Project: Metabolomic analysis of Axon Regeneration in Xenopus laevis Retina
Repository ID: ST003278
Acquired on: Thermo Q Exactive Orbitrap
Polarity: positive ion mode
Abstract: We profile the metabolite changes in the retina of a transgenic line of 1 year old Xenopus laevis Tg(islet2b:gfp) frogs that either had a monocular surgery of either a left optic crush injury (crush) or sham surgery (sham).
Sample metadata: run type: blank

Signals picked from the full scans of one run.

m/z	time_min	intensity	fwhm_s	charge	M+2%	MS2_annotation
285.3337	1.74	7.2e6	5	-	-
104.1072	1.74	3.9e6	4	1	-
353.1444	1.74	1.5e6	7	-	-
79.9902	1.74	1.4e6	4	-	-
102.0916	1.74	1.4e6	5	1	-
86.0968	1.74	1.2e6	4	-	-	C5H12N+
305.1562	1.74	9.1e5	7	1	-
360.3613	1.74	7.1e5	15	-	-	C25H46N+
349.1824	1.74	5.6e5	7	-	-
83.0608	1.77	2.0e7	4	-	-
83.0608	1.79	4.3e7	6	-	-
352.1814	1.79	1.1e7	15	1	2
324.1503	1.79	1.0e7	5	1	-
123.0791	1.79	3.2e6	15	-	-
296.2424	1.79	1.4e6	5	-	-
557.1779	1.79	1.3e6	15	1	8
308.2423	1.79	1.2e6	14	1	-	C15H34NO5+
268.2111	1.79	1.2e6	19	1	-	C12H30NO5+
300.2008	1.79	9.5e5	15	1	-
344.2269	1.79	9.0e5	15	-	-	C14H30O8 [M+NH4]+
277.0771	1.79	8.4e5	5	-	-
602.2359	1.79	7.0e5	5	1	-
388.2529	1.79	5.6e5	15	1	-
281.0994	1.79	5.5e5	16	-	-
83.0608	1.81	3.7e7	8	-	-
87.0921	1.81	9.1e5	7	-	-
74.0970	1.83	8.8e6	5	-	-
82.0530	1.83	2.0e6	11	-	-
74.0969	1.87	3.1e7	4	1	-
284.3304	1.87	2.8e7	6	1	2	C19H42N+
95.0607	1.87	5.8e6	6	-	-
273.1665	1.87	2.7e6	5	1	-
298.3096	1.87	2.6e6	5	1	-
256.2992	1.87	2.6e6	6	1	-
304.2990	1.87	2.4e6	6	-	-	C21H38N [M]+
332.3302	1.87	2.3e6	5	1	-
102.0915	1.87	1.9e6	5	-	-
263.0882	1.87	1.7e6	5	1	-
86.0968	1.87	1.6e6	5	-	-
300.3252	1.87	1.6e6	5	1	-
79.9902	1.87	1.3e6	5	-	-
282.3148	1.87	9.9e5	5	-	-
301.0743	1.87	9.0e5	5	-	-
353.1444	1.87	8.9e5	5	1	-
69.0453	1.87	8.3e5	5	-	-
113.1074	1.87	7.1e5	5	-	-
318.2914	1.87	7.1e5	6	-	-
277.1133	1.87	6.8e5	5	-	-
217.1041	1.87	6.7e5	5	-	-
261.1302	1.87	6.3e5	5	-	-
127.1229	1.87	6.1e5	6	-	-
331.2081	1.87	6.0e5	5	-	-
313.1976	1.87	6.0e5	5	-	-
279.0842	1.87	5.7e5	5	-	-
305.1562	1.87	5.7e5	5	-	-
83.0608	1.89	3.8e7	7	-	-
125.1072	1.89	7.4e5	6	-	-
83.0608	1.93	4.3e7	4	-	-
87.0921	1.93	1.1e6	5	-	-
83.0608	1.99	4.3e7	7	1	-
74.0970	1.99	1.4e7	12	-	-
74.0969	2.01	3.7e7	5	-	-
284.3304	2.01	3.5e7	6	-	-
105.0425	2.01	4.3e6	5	1	-
104.1072	2.01	3.7e6	5	-	-
273.1665	2.01	3.4e6	5	1	-
298.3096	2.01	3.3e6	6	-	-	C19H40NO+
304.2990	2.01	2.9e6	6	-	-	C21H38N [M]+
332.3302	2.01	2.8e6	6	1	3
263.0882	2.01	2.1e6	5	1	4
86.0968	2.01	1.5e6	5	-	-
557.1780	2.01	1.2e6	6	-	-
301.0744	2.01	1.2e6	5	1	-
69.0453	2.01	1.1e6	5	-	-
353.1444	2.01	1.0e6	6	1	-
217.1042	2.01	9.9e5	5	-	-
79.9902	2.01	8.8e5	5	-	-
277.1134	2.01	8.8e5	5	1	-
282.3148	2.01	8.7e5	5	1	-
279.0842	2.01	8.0e5	6	1	-
261.1302	2.01	7.6e5	5	-	-
313.1976	2.01	7.5e5	5	-	-
331.2081	2.01	7.0e5	5	1	-
305.1562	2.01	6.7e5	5	1	-
100.1123	2.01	6.5e5	6	-	-
337.1455	2.01	6.1e5	6	-	-
257.3025	2.01	5.6e5	6	-	-
81.0452	2.03	8.9e6	10	-	-
82.0530	2.03	3.7e6	9	1	-
225.0715	2.03	7.4e5	7	-	-
83.0608	2.05	5.0e7	7	1	-
74.0970	2.07	1.1e7	5	-	-
83.0608	2.09	4.5e7	5	-	-
81.0452	2.13	1.2e7	6	-	-
72.0814	2.13	7.5e5	25	-	-
74.0970	2.15	2.4e7	6	-	-
83.0593	2.15	5.6e5	5	-	-
104.1072	2.20	6.7e5	10	-	-
83.0608	2.22	9.2e7	10	1	-
279.0927	2.22	3.5e7	11	1	-
74.0970	2.22	2.6e7	11	-	-
284.3305	2.22	2.4e7	9	-	-	C19H42N+
81.0452	2.22	1.5e7	8	-	-
95.0607	2.22	1.3e7	5	-	-
352.1816	2.22	1.2e7	14	1	-
324.1504	2.22	1.2e7	11	-	-
165.0506	2.22	1.7e6	18	-	-
123.0791	2.24	6.8e6	6	1	-
82.0530	2.26	7.3e6	14	1	-
83.0608	2.28	7.8e7	5	1	-
95.0607	2.28	1.5e7	5	1	-
83.0608	2.30	9.3e7	8	1	-
74.0970	2.32	2.4e7	6	-	-
83.0608	2.35	8.8e7	6	1	-
74.0970	2.35	2.4e7	10	-	-
81.0452	2.37	1.6e7	23	-	-
123.0791	2.37	7.2e6	10	-	-
82.0531	2.39	7.5e6	14	-	-
97.0400	2.39	3.4e6	34	-	-
81.0453	2.41	1.5e7	8	-	-
83.0608	2.43	8.9e7	5	-	-
279.0928	2.45	4.1e7	43	1	2
324.1505	2.45	1.3e7	42	1	-
251.1848	2.45	2.0e6	109	1	-
296.2426	2.45	1.7e6	84	-	-
277.0772	2.45	1.1e6	37	1	-
240.1801	2.45	1.0e6	62	1	-
256.1749	2.45	8.1e5	65	-	-	C10H26NO6+
602.2361	2.45	7.9e5	24	-	-
336.3101	2.45	7.7e5	65	-	-	C18H42NO4+
350.3257	2.45	7.6e5	65	-	-
217.0773	2.45	6.8e5	43	1	-
322.2945	2.45	6.8e5	71	-	-
212.1489	2.45	6.8e5	110	-	-
326.2530	2.45	6.2e5	46	-	-
322.1349	2.45	6.0e5	36	1	-
195.1224	2.45	5.9e5	89	1	-
83.0608	2.47	9.5e7	6	-	-
74.0970	2.47	2.3e7	6	-	-
83.0608	2.58	8.9e7	8	-	-
82.0531	2.58	7.5e6	5	1	-
273.1667	2.58	3.2e6	9	1	-
217.1043	2.58	7.7e5	8	-	-
215.1251	2.58	6.7e5	9	-	-
305.1564	2.58	6.5e5	8	-	-
261.1304	2.58	5.8e5	8	-	-
74.0970	2.60	2.2e7	5	-	-
81.0453	2.60	1.5e7	8	-	-
123.0791	2.60	6.7e6	6	-	-
83.0608	2.62	9.4e7	5	-	-
105.0426	2.62	3.0e6	5	-	-
263.0884	2.62	2.0e6	9	1	-
104.1073	2.62	2.0e6	5	-	-
557.1784	2.62	1.4e6	24	1	8
353.1446	2.62	1.1e6	10	1	-
86.0969	2.62	1.0e6	5	-	-
388.2533	2.62	9.6e5	46	-	-
282.3150	2.62	8.5e5	8	-	-
277.1135	2.62	8.0e5	9	-	-
337.1457	2.62	7.2e5	9	1	-
313.1979	2.62	7.2e5	8	-	-
331.2083	2.62	6.4e5	6	-	-
432.2795	2.62	6.2e5	37	1	-
146.1174	2.62	5.9e5	8	-	-
79.9903	2.62	5.6e5	5	-	-
83.0609	2.64	9.3e7	6	-	-
74.0970	2.64	2.7e7	6	-	-
95.0607	2.64	1.3e7	5	-	-
268.2113	2.64	1.5e6	105	1	-	C12H30NO5+
308.2425	2.64	1.5e6	49	1	-	C15H34NO5+
300.2011	2.64	1.2e6	43	1	-	C12H30NO7+
344.2272	2.64	1.1e6	46	1	-	C14H30O8 [M+NH4]+
284.2062	2.64	7.7e5	43	-	-
279.0843	2.64	7.6e5	10	1	-
387.0863	2.64	6.0e5	28	1	-
123.0791	2.67	6.9e6	13	-	-
165.0507	2.67	3.0e6	20	-	-
138.0660	2.67	1.8e6	163	-	-
82.0486	2.67	7.7e5	161	-	-
83.0608	2.69	9.5e7	10	-	-
95.0607	2.69	1.3e7	10	-	-
81.0453	2.73	1.4e7	6	-	-
127.1230	2.75	7.9e5	92	-	-	C7H15N2+
74.0970	2.77	2.5e7	17	-	-
165.0507	2.77	3.4e6	8	-	-
81.0452	2.79	1.6e7	15	-	-
95.0607	2.79	1.4e7	20	-	-
83.0608	2.84	9.7e7	5	-	-
123.0792	2.86	6.2e6	6	-	-
74.0970	2.88	2.5e7	8	-	-
81.0453	2.90	1.4e7	6	-	-
100.1124	2.92	4.4e6	13	-	-
284.3306	2.94	5.6e7	47	1	-	C19H42N+
74.0970	2.94	3.1e7	11	-	-
332.3304	2.94	4.9e6	38	1	3
256.2993	2.94	4.6e6	38	1	-
304.2992	2.94	4.3e6	38	1	2	C21H38N [M]+
318.2916	2.94	1.4e6	46	1	14
69.0454	2.94	1.3e6	70	-	-
360.3617	2.94	1.0e6	38	1	-	C25H46N+
83.0608	2.96	9.5e7	13	1	-
81.0452	3.01	1.6e7	13	-	-
82.0531	3.01	7.6e6	17	1	11
250.2008	3.05	6.6e5	129	-	-	C12H28NO4+
83.0608	3.07	9.1e7	4	-	-
74.0970	3.07	2.7e7	8	-	-
100.1123	3.07	6.6e6	11	-	-
165.0507	3.07	4.4e6	18	-	-
225.0716	3.07	4.4e6	40	-	-
278.0666	3.07	1.6e6	20	2	-
228.2682	3.07	6.7e5	33	1	-
298.3098	3.09	3.3e6	42	1	-	C19H40NO+
300.3255	3.09	2.1e6	64	1	-
286.3372	3.09	1.1e6	38	-	-
83.0608	3.16	9.0e7	4	-	-
74.0970	3.16	2.6e7	6	-	-
83.0608	3.20	9.4e7	4	-	-
95.0607	3.20	1.4e7	24	-	-
100.1124	3.22	9.9e6	8	-	-
82.0531	3.22	7.3e6	5	-	-
123.0791	3.22	6.7e6	12	-	-
97.0400	3.22	3.6e6	83	-	-
299.3051	3.22	7.5e5	60	-	-
81.0452	3.24	1.6e7	14	-	-
165.0507	3.24	4.9e6	5	-	-
165.0507	3.30	5.5e6	5	1	13
184.0452	3.30	1.2e6	33	1	-
182.1901	3.30	5.9e5	110	-	-
82.0531	3.33	6.8e6	18	1	-
83.0608	3.39	9.0e7	17	1	-
74.0970	3.39	2.6e7	9	-	-
225.0716	3.39	4.9e6	49	1	13
206.0771	3.39	2.6e6	78	1	15
271.2739	3.39	6.8e5	70	-	-
74.0970	3.45	2.4e7	4	-	-
100.1124	3.45	1.5e7	15	-	-
83.0608	3.47	7.7e7	6	1	-
74.0970	3.47	2.6e7	5	-	-
83.0608	3.52	8.5e7	6	-	-
87.0922	3.52	1.6e6	43	-	-	C4H11N2+
104.1073	3.52	7.4e5	6	-	-
378.1974	3.54	1.5e6	36	1	-
130.1590	3.54	1.1e6	66	1	-
95.0607	3.56	1.5e7	17	-	-
83.0608	3.58	7.9e7	5	-	-
83.0608	3.62	8.6e7	9	-	-
100.1124	3.62	2.1e7	5	1	-
123.0791	3.65	5.7e6	24	-	-
329.3156	3.65	4.8e6	22	1	2
141.1384	3.65	1.6e6	45	-	-
139.1228	3.65	8.1e5	72	1	-
74.0970	3.67	3.0e7	14	-	-
100.1124	3.67	2.2e7	6	1	-
125.1073	3.67	1.8e6	100	1	-
155.1177	3.67	6.5e5	46	-	-	C8H15N2O+
301.2844	3.69	9.4e6	19	1	-
100.1124	3.73	1.5e7	8	-	-
95.0608	3.73	1.2e7	8	-	-
82.0531	3.73	6.4e6	18	1	-
74.0970	3.77	2.8e7	8	-	-
165.0507	3.77	4.9e6	12	1	-
118.1228	3.77	1.5e6	9	-	-
83.0608	3.79	8.1e7	8	-	-
81.0453	3.79	1.4e7	8	-	-
113.1075	3.84	3.7e6	8	-	-
111.0919	3.86	2.5e6	51	-	-
129.1022	3.86	9.3e5	30	1	-
158.1538	3.86	8.8e5	22	1	-
82.0531	3.88	5.4e6	11	-	-
165.0507	3.88	4.7e6	17	-	-
102.0916	3.88	2.6e6	14	1	-
74.0970	3.90	3.0e7	8	-	-
118.1227	3.90	4.6e6	5	-	-
90.0918	3.90	6.5e5	133	-	-
83.0609	3.92	7.2e7	7	-	-
74.0970	3.92	2.9e7	6	-	-
81.0453	3.92	1.3e7	6	-	-
95.0608	3.92	1.3e7	4	-	-
118.1227	3.92	1.2e7	7	-	-
83.0608	3.94	7.0e7	6	-	-
97.0764	3.94	1.5e6	37	-	-
83.0609	3.96	7.3e7	4	-	-
74.0970	3.96	2.8e7	7	-	-
95.0607	3.96	1.2e7	10	-	-
113.1075	3.96	8.0e6	9	-	-
83.0609	4.03	6.9e7	7	-	-
74.0970	4.06	2.7e7	5	-	-
119.1261	4.06	1.0e6	26	1	-
84.0579	4.07	6.1e5	29	-	-
83.0609	4.09	6.5e7	4	-	-
81.0453	4.09	1.3e7	14	-	-
113.1075	4.09	7.5e6	4	1	-
118.1227	4.10	1.5e7	13	-	-
95.0608	4.10	1.3e7	10	-	-
83.0608	4.12	6.2e7	3	-	-
113.1075	4.12	8.3e6	10	1	-
210.1333	4.14	1.3e7	9	1	1
100.1124	4.14	5.8e6	6	-	-
83.0608	4.16	6.0e7	13	-	-
74.0970	4.16	2.4e7	6	-	-
118.1228	4.16	1.3e7	5	-	-
81.0453	4.16	1.2e7	8	-	-
118.1228	4.19	1.3e7	13	-	-
81.0452	4.19	1.1e7	3	-	-
83.0609	4.23	5.6e7	7	-	-
74.0970	4.23	2.4e7	14	-	-
81.0453	4.23	1.1e7	4	-	-
95.0608	4.23	9.9e6	7	-	-
118.1228	4.24	1.0e7	4	1	-
88.0762	4.24	2.9e6	13	-	-
113.1075	4.26	8.1e6	22	-	-
337.1458	4.26	5.1e6	32	1	2
153.0900	4.26	1.5e6	28	1	34
210.1333	4.28	1.5e7	16	-	-	C8H20NO5+
118.1228	4.28	1.1e7	5	1	-
165.0507	4.28	3.8e6	9	-	-
225.0717	4.30	4.6e6	21	-	-
83.0609	4.32	5.9e7	6	-	-
74.0970	4.32	2.7e7	5	-	-
82.0531	4.32	4.9e6	9	1	-
123.0792	4.32	4.5e6	10	-	-
74.0970	4.36	3.1e7	5	1	-
83.0609	4.38	6.5e7	7	-	-
100.1124	4.38	6.5e6	5	-	-
88.0762	4.38	4.1e6	9	1	-
168.1260	4.38	8.3e5	30	1	29
74.0970	4.40	3.3e7	9	1	-
95.0608	4.40	1.2e7	30	-	-
118.1228	4.40	1.1e7	11	-	-
184.0453	4.40	1.2e6	18	-	-
196.0037	4.41	3.6e6	19	1	-
241.0492	4.41	1.3e6	19	1	-
100.1124	4.43	4.7e6	5	-	-
181.0282	4.43	6.8e5	18	1	-
82.0531	4.45	4.2e6	6	1	-
123.0791	4.45	4.2e6	6	-	-
74.0970	4.47	3.2e7	6	-	-
83.0609	4.53	5.1e7	6	1	-
74.0970	4.53	3.5e7	6	-	-
113.1075	4.53	3.5e6	8	-	-
88.0762	4.53	3.0e6	22	-	-
74.0970	4.56	2.7e7	4	-	-
81.0453	4.56	9.7e6	7	-	-
95.0608	4.56	9.4e6	4	-	-
102.0553	4.56	3.4e6	9	1	-
83.0617	4.56	1.3e6	5	-	-
74.0970	4.60	3.4e7	3	-	-
97.0400	4.60	2.6e6	9	-	-
113.1075	4.62	5.3e6	7	-	-
74.0970	4.64	4.0e7	3	-	-
74.0970	4.65	3.3e7	6	-	-
83.0608	4.69	4.7e7	10	-	-
102.0552	4.69	3.4e6	10	-	-
74.0970	4.71	3.8e7	3	-	-
74.0970	4.73	4.2e7	7	1	-
90.0918	4.73	1.3e6	42	-	-
95.0608	4.75	8.6e6	15	-	-
100.1124	4.75	5.2e6	5	-	-
123.0792	4.75	3.2e6	6	-	-
74.0969	4.77	9.4e7	4	1	-
113.1075	4.77	5.9e6	10	-	-
352.1818	4.77	3.1e6	12	1	-
278.0666	4.77	3.0e6	4	2	-
106.0865	4.77	2.1e6	11	1	-
102.1280	4.77	1.7e6	33	-	-
324.1506	4.77	1.6e6	17	1	-
97.0764	4.77	1.5e6	4	-	-
104.1073	4.77	1.5e6	4	1	-
134.1175	4.77	1.1e6	8	1	-
114.1279	4.77	8.6e5	17	1	-
285.3339	4.77	8.5e5	4	-	-
127.1230	4.77	8.5e5	12	1	-
182.1901	4.77	8.0e5	22	1	-
240.1801	4.77	7.5e5	22	-	-
196.2057	4.77	7.0e5	11	1	-
79.9903	4.77	5.7e5	26	-	-
74.0970	4.78	7.1e7	4	1	-
118.1227	4.78	5.1e6	8	-	-
83.0609	4.80	3.4e7	8	-	-
83.0608	4.82	3.6e7	10	-	-
74.0970	4.82	2.4e7	4	-	-
74.0970	4.84	4.8e7	5	-	-
144.9820	4.84	3.0e6	18	-	-
74.0970	4.86	2.7e7	4	-	-
81.0453	4.86	6.4e6	6	-	-
87.0922	4.86	1.5e6	4	1	-
122.0965	4.86	7.7e5	72	1	-
222.1696	4.86	7.4e5	177	-	-
83.0609	4.88	3.3e7	4	-	-
74.0970	4.88	3.0e7	7	-	-
105.0426	4.88	2.4e6	16	1	-
82.0531	4.89	2.5e6	11	1	-
83.0609	4.91	4.4e7	6	-	-
105.0426	4.91	2.4e6	5	1	-
74.0970	4.93	3.7e7	5	-	-
146.9801	4.93	1.4e6	24	1	-
83.0609	4.94	2.1e7	4	-	-
215.1251	4.94	7.0e5	10	1	-
74.0970	4.96	7.3e7	3	-	-
273.1667	4.96	3.0e6	4	1	-
